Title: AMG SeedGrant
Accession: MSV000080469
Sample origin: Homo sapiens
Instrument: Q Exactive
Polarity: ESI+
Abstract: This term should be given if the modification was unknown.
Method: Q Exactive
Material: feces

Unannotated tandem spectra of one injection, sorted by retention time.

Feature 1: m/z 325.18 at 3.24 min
strong (>30%): 164.0704 182.0810
medium (5-30%): 126.0914 289.1542 307.1646 325.1758
weak (<5%): 150.0548 152.0705 290.1383

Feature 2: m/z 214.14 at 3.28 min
strong (>30%): 126.0914
medium (5-30%): 83.0860 196.1330 214.1434

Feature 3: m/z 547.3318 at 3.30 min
strong (>30%): 89.0601 133.0859 177.1119
medium (5-30%): 87.0445 221.1380 547.3317
weak (<5%): 131.0702 175.0963

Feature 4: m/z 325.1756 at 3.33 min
strong (>30%): 164.0704 182.0811
medium (5-30%): 126.0914 325.1761

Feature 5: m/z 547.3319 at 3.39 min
strong (>30%): 89.0602 133.0859 177.1120
medium (5-30%): 87.0445 131.0704 175.0963 221.1375 547.3328
weak (<5%): 283.1748

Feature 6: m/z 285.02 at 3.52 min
strong (>30%): 156.0112 285.0204
medium (5-30%): 92.0499 108.0447

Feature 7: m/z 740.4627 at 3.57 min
strong (>30%): 89.0602 133.0859 177.1119 723.4363 740.4623
medium (5-30%): 87.0445 131.0702 175.0963 221.1380
weak (<5%): 309.1900

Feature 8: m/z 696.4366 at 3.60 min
strong (>30%): 89.0602 133.0859 177.1120 679.4105 696.4373
medium (5-30%): 87.0445 131.0703 175.0965 221.1380
weak (<5%): 309.1907

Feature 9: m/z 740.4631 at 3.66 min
strong (>30%): 89.0602 133.0859 177.1120 723.4366 740.4625
medium (5-30%): 87.0445 131.0703 175.0964 221.1378 283.1750

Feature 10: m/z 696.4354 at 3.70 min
strong (>30%): 89.0602 133.0859 177.1118 679.4100 696.4366
medium (5-30%): 81.0339 83.0496 87.0445 131.0703 221.1380

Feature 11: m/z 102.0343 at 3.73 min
strong (>30%): 79.0184 88.0236
medium (5-30%): 97.0081
weak (<5%): 84.0450 91.0015

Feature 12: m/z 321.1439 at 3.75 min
strong (>30%): 257.1281 303.1335 304.1173
medium (5-30%): 258.1119 285.1227 286.1074
weak (<5%): 86.0970 196.0964 259.1438 275.1387

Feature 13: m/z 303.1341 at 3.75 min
strong (>30%): 257.1281 303.1341
medium (5-30%): 259.1437 285.1232
weak (<5%): 86.0970 120.0810 180.1021 229.1337

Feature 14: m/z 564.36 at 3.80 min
strong (>30%): 89.0602 133.0859 177.1121 547.3317
medium (5-30%): 87.0446 131.0703 175.0965 221.1373 283.1747 564.3598

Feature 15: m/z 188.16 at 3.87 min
strong (>30%): 142.1590
medium (5-30%): 76.0399
weak (<5%): 128.1434

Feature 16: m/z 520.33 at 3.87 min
strong (>30%): 89.0602 133.0859 177.1120 503.3054 520.3335
medium (5-30%): 87.0445 131.0703 221.1379 279.1329 283.1750

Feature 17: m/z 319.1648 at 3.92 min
strong (>30%): 148.0755 166.0861 194.0809 273.1592 301.1540
medium (5-30%): 219.1376 291.1696 319.1647
weak (<5%): 231.1488 259.1441

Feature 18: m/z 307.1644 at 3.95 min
strong (>30%): 272.1275 289.1540 290.1381 307.1646
medium (5-30%): 122.0602 138.0911 140.1068 150.0547 164.0703 244.1336

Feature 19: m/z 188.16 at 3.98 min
strong (>30%): 142.1589

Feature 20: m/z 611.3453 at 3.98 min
strong (>30%): 468.2484 593.3323 611.3427
medium (5-30%): 301.1541 343.1648 344.1725
weak (<5%): 579.8137

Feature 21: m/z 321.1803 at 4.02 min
strong (>30%): 150.0912 168.1017 178.0860 196.0966 275.1748 303.1697 321.1802
medium (5-30%): 108.0809 126.0913 293.1853

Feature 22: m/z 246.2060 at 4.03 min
strong (>30%): 246.2059
medium (5-30%): 176.1429 200.2007 205.1313 228.1959
weak (<5%): 88.0762 120.0656 121.0280 134.0813 218.1649

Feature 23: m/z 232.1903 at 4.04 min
strong (>30%): 232.1905
medium (5-30%): 102.0553 116.0707 186.1851
weak (<5%): 88.0762 106.0864 120.0657 170.1902 186.1487 214.1795

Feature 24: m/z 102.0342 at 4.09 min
strong (>30%): 79.0184 88.0236
weak (<5%): 97.0290

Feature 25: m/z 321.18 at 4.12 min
strong (>30%): 150.0912 168.1017 178.0860 196.0966 275.1749 303.1697 321.1806
medium (5-30%): 108.0810 126.0914 293.1855

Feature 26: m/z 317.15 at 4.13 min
strong (>30%): 229.1333 257.1282 271.1436 289.1543 299.1385 317.1490
medium (5-30%): 86.0969 152.0706 255.1491
weak (<5%): 261.1595

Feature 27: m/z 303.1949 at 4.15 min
strong (>30%): 239.1791 285.1843
medium (5-30%): 107.0860 203.1058 211.1481 229.1222 241.1946 257.1891 267.1747 303.1954

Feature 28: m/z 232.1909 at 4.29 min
strong (>30%): 88.0761 106.0865 232.1904
medium (5-30%): 171.1378 214.1804
weak (<5%): 156.1383 186.1852

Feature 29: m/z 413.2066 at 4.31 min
strong (>30%): 121.0285 275.1749 293.1854
medium (5-30%): 89.0601 133.0859 150.0912 168.1016 395.1968 413.2070
weak (<5%): 233.1651

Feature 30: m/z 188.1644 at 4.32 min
strong (>30%): 127.1118 170.1537 171.1377 188.1643
medium (5-30%): 109.1014 142.1587
